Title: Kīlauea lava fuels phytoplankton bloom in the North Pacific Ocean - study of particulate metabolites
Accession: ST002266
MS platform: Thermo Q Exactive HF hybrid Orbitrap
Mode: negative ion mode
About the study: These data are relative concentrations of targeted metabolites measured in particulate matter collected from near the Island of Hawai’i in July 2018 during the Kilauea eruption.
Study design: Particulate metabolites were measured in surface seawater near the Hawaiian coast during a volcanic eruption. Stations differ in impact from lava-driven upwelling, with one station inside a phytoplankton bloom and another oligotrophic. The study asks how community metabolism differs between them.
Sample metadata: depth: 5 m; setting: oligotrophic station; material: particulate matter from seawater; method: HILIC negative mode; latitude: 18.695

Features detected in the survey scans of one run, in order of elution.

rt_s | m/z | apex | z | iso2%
949 | 317.828 | 2.0e5 | - | -
949 | 96.976 | 1.1e5 | - | -
950 | 132.056 | 2.3e5 | - | -
950 | 91.029 | 1.8e5 | - | -
950 | 376.815 | 7.7e4 | - | -
950 | 107.035 | 2.9e5 | - | -
950 | 149.009 | 6.1e4 | - | -
950 | 154.913 | 4.2e4 | - | -
951 | 234.872 | 3.1e5 | - | -
951 | 239.871 | 2.5e5 | - | -
951 | 242.850 | 6.2e4 | - | -
952 | 156.894 | 9.9e4 | - | -
952 | 161.893 | 7.5e4 | - | -
953 | 242.873 | 1.9e5 | - | -
953 | 162.893 | 1.7e5 | - | -
953 | 61.027 | 1.6e5 | - | -
953 | 61.010 | 1.1e5 | - | -
953 | 164.895 | 7.5e4 | - | -
954 | 236.870 | 2.2e5 | - | -
954 | 112.985 | 7.2e4 | - | -
955 | 60.974 | 1.1e5 | - | -
955 | 160.892 | 1.0e5 | - | -
955 | 135.894 | 1.0e5 | - | -
955 | 129.091 | 9.3e4 | - | -
955 | 227.882 | 8.1e4 | - | -
956 | 199.170 | 7.6e4 | - | -
956 | 81.045 | 7.6e4 | - | -
956 | 130.983 | 6.5e4 | - | -
958 | 61.027 | 2.1e5 | - | -
958 | 159.893 | 1.1e5 | - | -
958 | 156.000 | 8.5e4 | - | -
959 | 133.017 | 9.0e4 | - | -
959 | 204.897 | 6.8e4 | - | -
960 | 143.915 | 1.5e5 | - | -
960 | 150.950 | 7.9e4 | - | -
963 | 61.037 | 7.4e4 | - | -
964 | 194.930 | 3.0e5 | - | -
964 | 60.967 | 1.5e5 | - | -
964 | 61.017 | 9.5e4 | - | -
964 | 218.894 | 7.4e4 | - | -
